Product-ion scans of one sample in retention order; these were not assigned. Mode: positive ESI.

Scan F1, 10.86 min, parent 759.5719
BEGIN PEAKS
377.2656 -> I=767
378.2691 -> I=188
379.2800 -> I=101
380.2838 -> I=14
401.2662 -> I=29
402.2707 -> I=14
405.2969 -> I=999
406.3003 -> I=195
407.3053 -> I=20
END PEAKS

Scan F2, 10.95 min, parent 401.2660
BEGIN PEAKS
101.9393 -> I=23
113.0598 -> I=138
117.0725 -> I=20
117.9593 -> I=30
121.0992 -> I=21
125.0202 -> I=28
133.9712 -> I=23
153.0908 -> I=39
161.1310 -> I=36
181.0899 -> I=23
264.2672 -> I=51
299.2352 -> I=42
307.9784 -> I=20
311.9250 -> I=23
341.2493 -> I=26
383.2789 -> I=30
399.2681 -> I=22
401.2653 -> I=999
END PEAKS

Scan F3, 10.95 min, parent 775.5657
BEGIN PEAKS
359.2549 -> I=28
377.2662 -> I=53
378.2676 -> I=12
379.2806 -> I=280
380.2840 -> I=72
381.2850 -> I=12
401.2651 -> I=28
416.3130 -> I=60
417.3175 -> I=16
419.2764 -> I=999
420.2788 -> I=261
421.2843 -> I=37
END PEAKS

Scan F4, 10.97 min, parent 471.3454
BEGIN PEAKS
109.1003 -> I=818
119.0828 -> I=597
135.1194 -> I=918
142.0698 -> I=536
161.1328 -> I=717
187.1148 -> I=999
199.1102 -> I=563
209.0732 -> I=684
251.0851 -> I=516
267.1286 -> I=751
292.0172 -> I=543
337.2038 -> I=677
436.0782 -> I=523
446.2204 -> I=550
END PEAKS

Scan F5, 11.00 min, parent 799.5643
BEGIN PEAKS
359.2591 -> I=27
360.2560 -> I=11
401.2661 -> I=43
402.2674 -> I=12
403.2809 -> I=720
404.2852 -> I=192
405.2946 -> I=40
416.3123 -> I=14
419.2762 -> I=999
420.2800 -> I=288
421.2823 -> I=37
END PEAKS

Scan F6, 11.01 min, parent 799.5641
BEGIN PEAKS
359.2570 -> I=28
403.2812 -> I=366
404.2851 -> I=89
405.2860 -> I=12
419.2766 -> I=999
420.2794 -> I=240
421.2840 -> I=35
END PEAKS

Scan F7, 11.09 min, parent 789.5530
BEGIN PEAKS
121.1007 -> I=47
133.0988 -> I=67
145.1025 -> I=52
161.1333 -> I=48
187.1468 -> I=41
201.0402 -> I=47
210.1299 -> I=47
227.0230 -> I=43
263.2388 -> I=52
285.2568 -> I=96
303.2670 -> I=397
304.2701 -> I=113
321.2788 -> I=118
335.1844 -> I=57
336.1801 -> I=50
339.1082 -> I=49
349.2027 -> I=73
374.2009 -> I=79
375.1964 -> I=58
376.2010 -> I=42
377.1993 -> I=56
378.2053 -> I=66
388.2555 -> I=57
395.2069 -> I=154
397.2041 -> I=57
403.2821 -> I=989
404.2854 -> I=999
405.2885 -> I=772
406.2911 -> I=400
409.2915 -> I=606
409.7630 -> I=70
410.2920 -> I=134
437.2190 -> I=308
438.2256 -> I=114
439.2159 -> I=100
440.2181 -> I=42
END PEAKS

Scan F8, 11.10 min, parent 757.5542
BEGIN PEAKS
357.2766 -> I=11
377.2656 -> I=450
378.2692 -> I=110
379.2757 -> I=11
403.2811 -> I=999
404.2849 -> I=252
405.2893 -> I=39
END PEAKS

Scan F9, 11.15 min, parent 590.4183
BEGIN PEAKS
95.0854 -> I=43
98.9745 -> I=70
107.0863 -> I=37
116.9841 -> I=43
121.1022 -> I=29
133.1034 -> I=52
135.1163 -> I=52
145.1015 -> I=33
147.1183 -> I=36
177.0044 -> I=28
180.1158 -> I=47
189.1217 -> I=167
198.1256 -> I=62
201.0071 -> I=84
210.1270 -> I=933
211.1274 -> I=64
219.0187 -> I=78
219.1319 -> I=230
285.2557 -> I=46
303.2677 -> I=63
321.2793 -> I=383
322.2827 -> I=94
335.2232 -> I=127
359.2263 -> I=999
360.2306 -> I=194
361.2287 -> I=51
363.2191 -> I=54
377.2355 -> I=601
378.2407 -> I=148
400.2742 -> I=343
400.7745 -> I=181
401.2354 -> I=386
402.2399 -> I=101
419.2462 -> I=224
420.2555 -> I=51
479.2719 -> I=38
END PEAKS

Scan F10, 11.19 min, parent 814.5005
BEGIN PEAKS
184.0732 -> I=25
278.0949 -> I=52
303.2680 -> I=94
317.1199 -> I=35
330.1826 -> I=36
332.1792 -> I=390
333.1837 -> I=113
334.1933 -> I=26
351.1967 -> I=70
352.2051 -> I=26
356.1799 -> I=39
364.1689 -> I=160
365.1767 -> I=38
372.1964 -> I=36
373.2010 -> I=62
374.1903 -> I=507
375.1970 -> I=999
376.2010 -> I=280
377.2039 -> I=33
388.1700 -> I=26
391.1896 -> I=24
392.2095 -> I=25
393.2050 -> I=28
416.2106 -> I=32
417.2081 -> I=335
418.2154 -> I=87
433.2242 -> I=26
434.2107 -> I=89
435.2183 -> I=324
436.2207 -> I=125
437.2204 -> I=31
494.2342 -> I=70
495.2364 -> I=37
499.3239 -> I=24
610.4385 -> I=85
611.4427 -> I=30
END PEAKS

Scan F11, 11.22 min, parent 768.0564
BEGIN PEAKS
113.0597 -> I=95
189.1225 -> I=25
201.0079 -> I=41
206.1230 -> I=71
210.1276 -> I=623
215.1307 -> I=22
219.0148 -> I=34
219.1322 -> I=170
248.1351 -> I=99
257.1410 -> I=24
277.2526 -> I=56
295.2624 -> I=135
296.2607 -> I=23
321.2802 -> I=116
322.2791 -> I=36
351.2205 -> I=68
352.2232 -> I=25
359.2252 -> I=168
360.2292 -> I=35
369.2354 -> I=28
377.2359 -> I=90
387.2656 -> I=999
387.7663 -> I=477
388.2695 -> I=153
388.7704 -> I=36
389.2627 -> I=39
393.2313 -> I=34
400.2720 -> I=254
400.7744 -> I=124
401.2345 -> I=162
401.2795 -> I=23
402.2429 -> I=28
419.2480 -> I=95
453.2515 -> I=70
466.2986 -> I=41
479.2672 -> I=27
END PEAKS

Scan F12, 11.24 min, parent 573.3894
BEGIN PEAKS
95.0488 -> I=84
113.0590 -> I=203
119.0861 -> I=46
169.0170 -> I=58
171.0095 -> I=33
171.0352 -> I=34
173.0104 -> I=86
181.0496 -> I=66
183.0317 -> I=169
185.0087 -> I=35
185.0274 -> I=47
187.0268 -> I=85
195.0337 -> I=35
195.0663 -> I=56
197.0456 -> I=217
199.0417 -> I=117
201.0449 -> I=62
209.0825 -> I=130
211.0742 -> I=59
223.0615 -> I=38
237.0764 -> I=32
267.1236 -> I=32
277.2520 -> I=999
278.2561 -> I=214
295.2632 -> I=303
296.2675 -> I=44
309.1722 -> I=65
311.1693 -> I=37
366.1991 -> I=31
367.1971 -> I=31
381.1935 -> I=53
383.2032 -> I=35
387.2076 -> I=46
411.2054 -> I=80
412.2047 -> I=32
437.2281 -> I=37
END PEAKS

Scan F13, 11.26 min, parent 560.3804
BEGIN PEAKS
95.0491 -> I=87
113.0587 -> I=179
158.9961 -> I=27
169.0158 -> I=38
173.0105 -> I=71
175.0068 -> I=34
181.0524 -> I=42
183.0307 -> I=147
185.0230 -> I=43
187.0264 -> I=63
189.0215 -> I=48
195.0672 -> I=47
197.0469 -> I=181
199.0404 -> I=62
201.0419 -> I=47
209.0819 -> I=125
211.0690 -> I=41
215.0553 -> I=28
223.0976 -> I=33
239.0925 -> I=30
267.1249 -> I=30
277.2522 -> I=999
278.2547 -> I=195
295.2614 -> I=200
296.2668 -> I=28
309.1714 -> I=57
311.1695 -> I=35
366.1944 -> I=33
367.1951 -> I=39
369.1936 -> I=32
381.1935 -> I=41
387.2038 -> I=35
399.2035 -> I=35
411.2029 -> I=58
412.2038 -> I=37
413.1986 -> I=26
END PEAKS

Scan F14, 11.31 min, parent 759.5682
BEGIN PEAKS
125.0201 -> I=31
184.0734 -> I=17
295.2606 -> I=11
377.2657 -> I=999
378.2686 -> I=247
379.2727 -> I=34
403.2812 -> I=942
404.2855 -> I=241
405.2946 -> I=120
406.2983 -> I=25
END PEAKS

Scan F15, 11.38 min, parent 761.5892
BEGIN PEAKS
125.0214 -> I=11
184.0726 -> I=37
377.2668 -> I=98
378.2704 -> I=36
379.2384 -> I=10
379.2777 -> I=11
381.2962 -> I=245
382.2997 -> I=57
392.2760 -> I=20
399.2496 -> I=39
400.2549 -> I=13
401.2578 -> I=20
403.2812 -> I=999
404.2853 -> I=318
405.2955 -> I=88
406.2983 -> I=21
407.3092 -> I=12
END PEAKS

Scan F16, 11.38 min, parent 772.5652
BEGIN PEAKS
118.0852 -> I=107
181.1247 -> I=38
184.0774 -> I=73
191.9711 -> I=32
197.0735 -> I=40
197.1302 -> I=27
273.0314 -> I=25
283.0539 -> I=30
321.2760 -> I=27
352.2059 -> I=43
374.2662 -> I=46
377.2649 -> I=71
378.2789 -> I=25
381.1595 -> I=33
381.2952 -> I=903
382.3005 -> I=191
383.3168 -> I=24
391.2715 -> I=44
392.2286 -> I=36
392.2812 -> I=607
393.2835 -> I=195
395.2149 -> I=28
395.3135 -> I=999
396.3165 -> I=116
397.3132 -> I=41
399.2469 -> I=53
403.2793 -> I=208
404.2844 -> I=49
411.2028 -> I=32
413.1751 -> I=25
414.2593 -> I=49
415.1888 -> I=48
415.2662 -> I=39
431.2462 -> I=30
490.2716 -> I=25
770.5336 -> I=35
END PEAKS

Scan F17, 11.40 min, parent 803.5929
BEGIN PEAKS
121.0963 -> I=29
154.9270 -> I=25
184.0728 -> I=113
195.0649 -> I=39
196.0683 -> I=28
209.0676 -> I=28
226.0771 -> I=34
237.1248 -> I=39
239.0926 -> I=37
255.9799 -> I=27
325.2517 -> I=37
335.0747 -> I=26
337.1535 -> I=30
361.2028 -> I=39
377.2651 -> I=38
378.2705 -> I=34
381.2970 -> I=225
382.3085 -> I=28
385.2716 -> I=37
386.2645 -> I=25
392.2763 -> I=57
397.2562 -> I=86
411.1970 -> I=28
413.2520 -> I=24
414.2720 -> I=29
435.3091 -> I=33
437.1856 -> I=51
443.2659 -> I=64
444.2709 -> I=29
445.2919 -> I=999
446.2449 -> I=26
446.2941 -> I=224
447.2869 -> I=35
448.2178 -> I=31
457.2756 -> I=59
505.2052 -> I=26
END PEAKS

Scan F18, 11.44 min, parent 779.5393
BEGIN PEAKS
166.0922 -> I=12
184.0737 -> I=89
399.2505 -> I=999
400.2528 -> I=336
401.2104 -> I=10
401.2574 -> I=68
403.2812 -> I=859
404.2849 -> I=157
405.2921 -> I=37
END PEAKS

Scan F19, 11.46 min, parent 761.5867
BEGIN PEAKS
343.2588 -> I=14
381.2971 -> I=325
382.3014 -> I=82
383.2990 -> I=13
399.2497 -> I=137
400.2538 -> I=154
401.2583 -> I=43
403.2813 -> I=999
404.2845 -> I=272
405.2873 -> I=41
END PEAKS

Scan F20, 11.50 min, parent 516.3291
BEGIN PEAKS
95.0868 -> I=10
104.0483 -> I=23
120.0404 -> I=11
121.1011 -> I=16
132.0442 -> I=59
134.0600 -> I=329
135.0616 -> I=24
144.0550 -> I=46
147.1180 -> I=11
153.0410 -> I=16
160.0387 -> I=936
161.0422 -> I=103
162.0565 -> I=10
176.0713 -> I=18
178.0495 -> I=999
179.0533 -> I=97
196.0592 -> I=158
197.0783 -> I=59
198.0827 -> I=11
220.0645 -> I=16
231.0978 -> I=13
238.0707 -> I=565
239.0724 -> I=56
374.2737 -> I=19
414.3033 -> I=15
END PEAKS

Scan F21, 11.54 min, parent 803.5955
BEGIN PEAKS
125.0201 -> I=71
184.0731 -> I=21
249.9900 -> I=25
268.0023 -> I=18
319.2608 -> I=15
381.2968 -> I=81
382.2992 -> I=25
385.2711 -> I=195
386.2737 -> I=60
388.1643 -> I=12
403.2829 -> I=32
404.2812 -> I=14
421.2972 -> I=15
443.2663 -> I=24
444.2662 -> I=11
445.2926 -> I=999
446.2956 -> I=219
447.3002 -> I=53
521.2153 -> I=27
END PEAKS

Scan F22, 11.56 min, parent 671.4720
BEGIN PEAKS
109.1011 -> I=304
123.1177 -> I=332
134.9596 -> I=228
148.9747 -> I=421
157.0129 -> I=233
166.9831 -> I=731
169.0554 -> I=202
173.0124 -> I=327
174.9861 -> I=280
175.0268 -> I=246
176.9669 -> I=493
181.0498 -> I=381
185.0097 -> I=242
190.9840 -> I=223
193.0067 -> I=277
195.0679 -> I=304
199.0262 -> I=275
209.0827 -> I=443
211.0799 -> I=324
213.0417 -> I=431
220.9943 -> I=247
223.1001 -> I=360
239.1000 -> I=210
251.1290 -> I=223
267.0838 -> I=207
273.0629 -> I=229
281.2822 -> I=378
282.2916 -> I=273
293.1817 -> I=218
295.1112 -> I=255
311.1095 -> I=355
311.2122 -> I=207
317.2052 -> I=216
403.2790 -> I=683
413.2191 -> I=314
671.4797 -> I=999
END PEAKS

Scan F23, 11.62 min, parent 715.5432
BEGIN PEAKS
125.0190 -> I=23
145.0270 -> I=12
177.0547 -> I=56
335.2551 -> I=999
336.2592 -> I=201
337.2647 -> I=21
403.2807 -> I=714
404.2849 -> I=178
405.2873 -> I=38
END PEAKS

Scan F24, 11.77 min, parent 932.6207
BEGIN PEAKS
126.0190 -> I=26
187.1459 -> I=28
253.1931 -> I=39
258.1085 -> I=26
288.2088 -> I=29
321.2523 -> I=33
379.3021 -> I=130
380.2987 -> I=39
397.3103 -> I=42
407.2514 -> I=27
445.2054 -> I=34
464.2789 -> I=34
467.2968 -> I=30
468.3199 -> I=47
469.3268 -> I=89
471.2211 -> I=39
472.2178 -> I=31
485.3565 -> I=662
486.3582 -> I=199
487.3138 -> I=27
487.3809 -> I=31
502.2890 -> I=32
504.3156 -> I=999
505.2716 -> I=38
505.3208 -> I=343
506.3169 -> I=105
519.2943 -> I=29
522.3226 -> I=87
538.2151 -> I=38
540.2076 -> I=39
547.3280 -> I=31
860.5839 -> I=94
861.6063 -> I=36
878.6066 -> I=43
879.5975 -> I=32
915.5960 -> I=36
END PEAKS

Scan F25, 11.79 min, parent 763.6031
BEGIN PEAKS
125.0207 -> I=12
379.2812 -> I=999
380.2846 -> I=216
381.2849 -> I=27
403.2827 -> I=20
404.2786 -> I=15
407.3127 -> I=526
408.3157 -> I=135
409.3168 -> I=11
END PEAKS

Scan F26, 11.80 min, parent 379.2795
BEGIN PEAKS
95.0486 -> I=64
109.1011 -> I=36
125.0126 -> I=32
129.0666 -> I=33
130.9988 -> I=84
132.9946 -> I=44
143.0024 -> I=85
154.9999 -> I=45
167.0197 -> I=32
167.0391 -> I=55
169.0028 -> I=37
171.0225 -> I=30
174.9882 -> I=189
176.9833 -> I=44
181.0498 -> I=64
184.9882 -> I=32
185.0093 -> I=127
189.0050 -> I=97
191.0083 -> I=34
195.0711 -> I=47
199.0260 -> I=63
201.0217 -> I=32
203.0242 -> I=39
207.0607 -> I=37
213.0294 -> I=38
215.0359 -> I=31
217.0328 -> I=34
239.0604 -> I=57
279.2679 -> I=43
297.2733 -> I=68
319.2576 -> I=31
336.1874 -> I=65
339.1847 -> I=41
353.2300 -> I=41
354.1917 -> I=38
379.2827 -> I=999
END PEAKS

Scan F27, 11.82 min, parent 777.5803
BEGIN PEAKS
361.2705 -> I=23
379.2809 -> I=260
380.2854 -> I=63
418.2959 -> I=91
419.2982 -> I=39
421.2918 -> I=999
422.2953 -> I=230
423.2974 -> I=34
END PEAKS

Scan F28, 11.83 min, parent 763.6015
BEGIN PEAKS
125.0198 -> I=15
379.2809 -> I=999
380.2848 -> I=224
381.2892 -> I=27
407.3122 -> I=434
408.3158 -> I=105
409.3203 -> I=16
END PEAKS

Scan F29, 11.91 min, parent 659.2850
BEGIN PEAKS
121.0647 -> I=15
147.1135 -> I=18
174.9909 -> I=29
179.0129 -> I=15
185.0119 -> I=39
189.0035 -> I=34
201.0177 -> I=15
203.0189 -> I=34
239.0655 -> I=23
241.0867 -> I=19
255.0859 -> I=18
256.0800 -> I=19
264.0855 -> I=16
265.1407 -> I=16
270.0870 -> I=17
304.2565 -> I=16
313.2150 -> I=16
324.1355 -> I=18
334.1549 -> I=20
335.1747 -> I=15
336.1758 -> I=76
337.1778 -> I=86
339.1826 -> I=66
353.1967 -> I=15
354.1949 -> I=50
355.1957 -> I=127
356.1960 -> I=45
357.1889 -> I=52
368.1657 -> I=23
376.2180 -> I=15
377.2618 -> I=25
391.1674 -> I=22
495.2724 -> I=17
657.3969 -> I=22
657.4492 -> I=98
659.2853 -> I=999
END PEAKS

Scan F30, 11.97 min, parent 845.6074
BEGIN PEAKS
137.0586 -> I=11
287.2677 -> I=12
361.2751 -> I=11
387.2866 -> I=49
388.2898 -> I=15
418.3008 -> I=35
418.3272 -> I=61
419.3004 -> I=26
420.3274 -> I=12
421.2151 -> I=12
421.2917 -> I=365
422.2959 -> I=95
423.3002 -> I=23
443.2694 -> I=29
447.2368 -> I=31
447.3072 -> I=999
448.3102 -> I=249
449.3165 -> I=39
485.3582 -> I=13
503.2632 -> I=12
END PEAKS

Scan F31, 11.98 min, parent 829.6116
BEGIN PEAKS
387.2864 -> I=40
403.2818 -> I=58
404.2840 -> I=20
405.2426 -> I=11
405.2974 -> I=304
406.3000 -> I=85
407.3061 -> I=28
443.2747 -> I=16
444.2778 -> I=13
447.3075 -> I=999
448.3104 -> I=284
449.3161 -> I=48
END PEAKS

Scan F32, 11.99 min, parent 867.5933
BEGIN PEAKS
301.2501 -> I=13
383.2511 -> I=34
384.2647 -> I=13
387.2908 -> I=26
440.3269 -> I=14
443.1777 -> I=13
443.2764 -> I=527
444.2798 -> I=135
445.2871 -> I=15
447.3079 -> I=999
448.3116 -> I=95
449.3184 -> I=10
485.3582 -> I=266
486.3612 -> I=85
487.3613 -> I=20
END PEAKS

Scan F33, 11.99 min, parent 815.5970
BEGIN PEAKS
123.0408 -> I=20
125.0182 -> I=26
151.1131 -> I=18
184.0698 -> I=95
189.8698 -> I=19
196.1268 -> I=19
305.2828 -> I=21
309.2742 -> I=23
377.2280 -> I=21
387.2852 -> I=43
389.3174 -> I=19
391.2808 -> I=533
392.2846 -> I=158
395.1619 -> I=18
395.1894 -> I=21
406.3111 -> I=19
421.2868 -> I=19
426.2328 -> I=25
429.3020 -> I=48
430.2991 -> I=50
431.3140 -> I=29
432.1971 -> I=34
432.3250 -> I=22
437.1972 -> I=29
443.2767 -> I=50
444.2830 -> I=29
447.3088 -> I=999
448.3084 -> I=285
449.3107 -> I=28
485.3485 -> I=19
552.5374 -> I=24
812.4631 -> I=20
812.6276 -> I=22
813.4988 -> I=29
813.5417 -> I=27
813.6099 -> I=27
END PEAKS

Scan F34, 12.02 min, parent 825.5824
BEGIN PEAKS
383.2521 -> I=20
387.2880 -> I=28
401.2630 -> I=14
401.2986 -> I=15
403.2843 -> I=25
405.2975 -> I=118
406.2979 -> I=19
440.3406 -> I=10
443.2764 -> I=232
444.2790 -> I=76
447.3075 -> I=999
448.3123 -> I=48
END PEAKS

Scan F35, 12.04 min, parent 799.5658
BEGIN PEAKS
375.2510 -> I=155
376.2526 -> I=39
387.2829 -> I=24
447.3075 -> I=999
448.3103 -> I=267
449.3150 -> I=35
END PEAKS

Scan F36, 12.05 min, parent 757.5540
BEGIN PEAKS
184.0717 -> I=95
244.1447 -> I=11
375.2501 -> I=999
376.2543 -> I=247
377.2574 -> I=53
377.3034 -> I=22
401.3021 -> I=21
402.3037 -> I=19
403.2837 -> I=28
405.2979 -> I=543
406.3015 -> I=169
407.3030 -> I=29
447.3093 -> I=26
END PEAKS

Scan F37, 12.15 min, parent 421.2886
BEGIN PEAKS
107.0490 -> I=35
109.0665 -> I=32
116.9849 -> I=32
125.0190 -> I=51
135.0828 -> I=41
137.0592 -> I=999
138.0627 -> I=148
151.0765 -> I=42
157.0145 -> I=54
159.0081 -> I=33
163.0746 -> I=96
164.0760 -> I=33
167.0263 -> I=31
173.0105 -> I=38
173.0949 -> I=34
177.0898 -> I=671
178.0936 -> I=128
179.0998 -> I=32
181.0332 -> I=34
185.0089 -> I=44
189.0055 -> I=55
191.1047 -> I=426
192.1090 -> I=51
197.0452 -> I=53
199.0258 -> I=60
203.0367 -> I=52
207.1357 -> I=35
213.0233 -> I=41
213.0441 -> I=83
217.0392 -> I=39
225.0518 -> I=31
229.0328 -> I=35
305.2322 -> I=32
361.2691 -> I=41
401.3353 -> I=39
421.2909 -> I=358
END PEAKS

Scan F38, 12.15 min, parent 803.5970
BEGIN PEAKS
125.0212 -> I=46
184.0726 -> I=30
361.2705 -> I=75
362.2745 -> I=21
405.2971 -> I=864
406.3010 -> I=219
407.3033 -> I=19
419.2760 -> I=19
421.2914 -> I=999
422.2954 -> I=244
423.2974 -> I=29
END PEAKS

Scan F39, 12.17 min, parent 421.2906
BEGIN PEAKS
109.0635 -> I=53
121.0637 -> I=50
125.0212 -> I=34
135.0774 -> I=29
136.0350 -> I=14
137.0589 -> I=999
138.0622 -> I=71
139.0700 -> I=15
142.9810 -> I=14
144.9922 -> I=19
149.0951 -> I=90
153.0223 -> I=22
154.0505 -> I=22
163.0751 -> I=185
164.0810 -> I=34
165.0905 -> I=17
167.0364 -> I=24
171.0331 -> I=52
174.9877 -> I=17
177.0910 -> I=748
178.0936 -> I=162
179.0987 -> I=26
181.0510 -> I=24
183.0481 -> I=26
191.1072 -> I=391
192.1109 -> I=59
201.1259 -> I=15
211.0576 -> I=14
213.0377 -> I=17
217.0376 -> I=23
219.1366 -> I=17
225.0450 -> I=16
295.1434 -> I=17
361.2699 -> I=40
419.3408 -> I=20
421.2900 -> I=89
END PEAKS

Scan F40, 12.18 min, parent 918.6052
BEGIN PEAKS
136.0378 -> I=12
192.0656 -> I=17
199.1481 -> I=28
209.1317 -> I=14
213.1625 -> I=13
227.1427 -> I=31
236.0940 -> I=44
250.1095 -> I=15
293.2267 -> I=12
319.2411 -> I=54
320.2415 -> I=16
337.2527 -> I=230
338.2536 -> I=70
339.2680 -> I=27
355.2649 -> I=26
357.2778 -> I=47
358.2813 -> I=16
382.2034 -> I=12
472.2817 -> I=24
490.1972 -> I=18
490.2948 -> I=999
491.2979 -> I=383
492.2998 -> I=64
493.3031 -> I=15
508.3080 -> I=119
509.3029 -> I=46
526.3189 -> I=68
527.3199 -> I=29
846.5571 -> I=45
847.5735 -> I=23
864.5710 -> I=35
865.5720 -> I=20
882.5863 -> I=29
883.5880 -> I=29
900.5976 -> I=44
901.5989 -> I=12
END PEAKS

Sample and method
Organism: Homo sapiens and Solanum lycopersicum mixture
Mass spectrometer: maXis
Serum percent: 0
Material: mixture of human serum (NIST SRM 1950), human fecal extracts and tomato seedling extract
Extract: 70/30 methanol/water, SPE Oasis HLB
Project: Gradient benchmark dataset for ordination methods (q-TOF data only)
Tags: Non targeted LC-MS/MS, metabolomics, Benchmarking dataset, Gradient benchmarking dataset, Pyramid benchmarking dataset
